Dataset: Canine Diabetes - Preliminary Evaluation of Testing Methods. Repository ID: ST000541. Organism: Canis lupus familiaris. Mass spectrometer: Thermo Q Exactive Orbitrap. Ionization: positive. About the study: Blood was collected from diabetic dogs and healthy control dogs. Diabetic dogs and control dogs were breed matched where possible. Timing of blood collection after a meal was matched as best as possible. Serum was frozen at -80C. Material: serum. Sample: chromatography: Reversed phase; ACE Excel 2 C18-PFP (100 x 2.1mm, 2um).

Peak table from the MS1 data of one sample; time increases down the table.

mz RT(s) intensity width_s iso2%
125.060 57 3.2e5 16 -
223.988 57 1.6e5 14 -
115.075 58 8.2e5 69 -
112.076 58 5.7e5 2 -
197.089 58 5.5e5 2 -
132.065 58 5.2e5 3 -
129.102 58 2.5e5 2 -
153.021 58 2.4e5 3 -
218.045 58 2.1e5 2 -
176.104 58 1.8e5 2 -
167.106 58 1.7e5 15 -
70.065 58 2.1e5 3 -
139.963 58 3.7e5 16 -
201.061 58 3.9e5 2 -
184.071 59 9.7e5 2 6
190.082 59 1.7e5 2 -
118.526 59 4.5e5 4 -
109.520 59 9.0e5 3 -
205.001 59 4.0e5 5 -
143.031 59 4.0e5 5 -
282.118 59 2.9e5 2 -
121.028 59 2.3e5 4 -
100.515 59 1.6e5 2 -
233.124 60 9.3e5 2 -
220.974 60 2.1e5 4 -
257.160 60 2.3e5 2 -
162.997 60 2.1e5 10 -
239.123 60 1.2e6 2 -
261.105 60 2.8e5 2 -
212.103 60 2.0e5 2 -
113.071 60 1.6e5 3 -
309.178 61 3.0e5 2 -
287.196 61 2.9e5 2 -
165.123 61 2.6e5 3 -
185.030 61 2.2e5 2 -
285.141 61 2.1e5 2 -
231.011 61 2.1e5 8 -
139.982 61 8.0e5 20 -
158.003 61 4.3e5 15 -
186.980 61 2.6e5 16 -
148.018 61 1.7e5 9 -
162.007 61 3.1e5 15 -
150.014 61 4.1e5 16 -
130.086 62 7.0e5 3 -
99.003 62 1.7e5 16 -
228.097 62 1.6e5 2 -
240.134 62 2.9e5 2 -
120.024 62 3.5e5 20 -
116.966 62 3.1e5 15 -
128.070 63 1.3e6 2 -
173.165 63 1.3e6 2 -
125.071 63 6.3e5 3 -
128.019 63 3.8e5 16 -
189.123 63 3.5e5 2 -
128.034 63 2.2e5 3 -
146.044 63 5.6e5 3 -
200.097 63 3.7e5 2 -
120.076 63 1.6e5 3 -
190.107 64 9.0e5 3 -
148.060 64 1.0e6 2 -
117.518 64 5.0e5 2 -
295.095 64 3.7e5 2 -
106.050 64 2.4e5 2 -
170.042 64 1.7e5 3 -
175.071 64 1.0e6 2 -
198.087 64 9.5e5 2 -
129.026 64 9.0e5 2 -
122.019 64 4.4e5 21 -
125.023 64 2.2e5 6 -
123.026 64 2.0e5 2 -
96.531 64 1.7e5 1 -
126.066 65 6.8e5 1 -
98.512 65 2.5e5 15 -
167.091 65 1.8e5 2 -
189.073 65 6.6e5 1 -
249.107 65 3.7e5 2 -
156.042 65 3.3e5 10 -
161.012 65 2.5e5 2 -
108.039 65 2.1e5 2 -
158.045 65 2.0e5 2 -
161.969 65 2.0e5 14 -
172.097 65 2.0e5 1 -
139.522 65 2.7e5 1 -
214.154 65 2.3e5 2 -
163.042 65 2.2e5 1 -
176.128 65 1.6e5 1 -
257.146 65 2.6e5 5 -
328.074 65 2.1e5 1 -
197.053 65 5.4e5 2 -
131.118 65 5.2e5 2 -
70.013 65 9.3e5 11 -
81.521 66 9.4e5 14 -
292.149 66 2.5e5 2 -
162.075 66 2.1e5 3 -
180.068 66 1.2e6 2 -
273.111 66 3.2e5 2 -
220.049 66 3.1e5 1 -
261.093 66 2.5e5 2 -
390.190 66 7.6e5 2 -
218.010 66 4.1e5 3 -
245.160 66 9.8e5 2 -
202.038 66 9.3e5 3 -
319.117 66 5.9e5 2 -
73.078 66 4.1e5 2 -
202.050 66 3.5e5 1 -
162.050 66 7.2e5 2 -
335.089 66 3.0e5 1 -
235.164 67 6.8e5 2 -
148.096 67 5.9e5 2 -
100.075 67 2.9e5 4 -
121.093 67 3.3e5 3 -
276.075 67 2.2e5 1 -
169.085 67 1.8e5 3 -
168.076 67 5.0e5 2 -
166.084 67 3.5e5 2 -
393.153 67 3.1e5 1 -
88.087 67 1.7e5 2 -
70.013 67 7.9e5 1 -
100.515 67 6.0e5 2 -
131.018 67 3.7e5 2 -
195.087 67 1.8e5 4 -
141.127 67 1.8e5 57 -
240.134 68 5.3e5 2 -
200.043 68 3.3e5 1 -
143.031 68 1.3e6 2 -
220.974 68 5.6e5 2 -
215.995 68 3.6e5 2 -
165.013 68 2.8e5 2 -
279.038 68 2.7e5 2 -
140.525 68 2.3e5 1 -
231.097 68 1.8e5 2 -
121.028 68 8.8e5 2 -
130.033 68 5.9e5 2 -
110.022 68 2.3e5 1 -
158.996 68 2.2e5 2 -
182.078 68 5.3e5 2 -
159.076 68 4.1e5 3 -
176.091 68 2.8e5 2 -
200.023 68 2.0e5 2 -
187.071 68 1.7e5 2 -
102.055 68 8.7e5 2 -
129.102 68 9.9e5 2 -
148.060 68 3.4e5 2 -
126.066 68 2.4e5 2 -
288.129 69 2.9e5 2 -
135.945 69 2.1e5 4 -
114.091 69 1.8e5 63 -
220.092 69 1.7e5 2 -
153.066 69 1.0e6 2 -
242.113 69 5.7e5 2 -
128.082 69 4.2e5 2 -
198.087 69 3.8e5 2 -
127.112 69 2.7e5 59 -
111.080 69 2.5e5 73 -
260.123 69 1.9e5 2 -
126.998 69 1.8e5 3 -
128.019 69 3.7e5 4 -
158.003 69 3.6e5 3 -
150.014 69 3.3e5 3 -
104.071 69 1.2e6 2 -
126.052 69 4.1e5 2 -
124.526 70 3.7e5 1 -
176.103 70 2.9e5 2 -
151.060 70 1.1e6 2 -
133.049 70 6.1e5 2 -
173.092 70 2.5e5 2 -
100.039 70 3.5e5 64 -
142.086 70 2.5e5 2 -
168.086 70 2.3e5 2 -
180.069 70 1.1e6 2 -
74.024 70 1.1e6 2 -
170.078 70 9.4e5 2 -
205.118 70 9.0e5 2 -
255.108 70 7.9e5 2 -
187.107 70 7.2e5 3 -
140.032 70 5.8e5 2 -
128.986 70 5.0e5 4 -
203.113 70 3.6e5 2 -
76.039 70 3.3e5 3 -
190.963 70 3.1e5 4 -
134.117 70 3.0e5 4 -
119.519 70 3.0e5 4 -
179.013 70 2.1e5 5 -
201.007 70 1.8e5 4 -
153.014 71 5.7e5 4 -
110.012 71 4.3e5 4 -
219.017 71 3.1e5 4 -
265.022 71 3.0e5 4 -
155.028 71 3.0e5 4 -
177.024 71 2.3e5 4 -
110.975 71 2.1e5 4 -
198.097 71 1.9e5 20 -
159.014 71 1.9e5 4 -
169.122 71 1.8e5 79 -
162.076 71 1.6e5 2 -
139.531 71 5.4e5 4 -
146.996 71 5.0e5 4 -
131.027 71 2.3e5 4 -
237.028 71 1.9e5 3 -
225.034 71 2.5e5 4 -
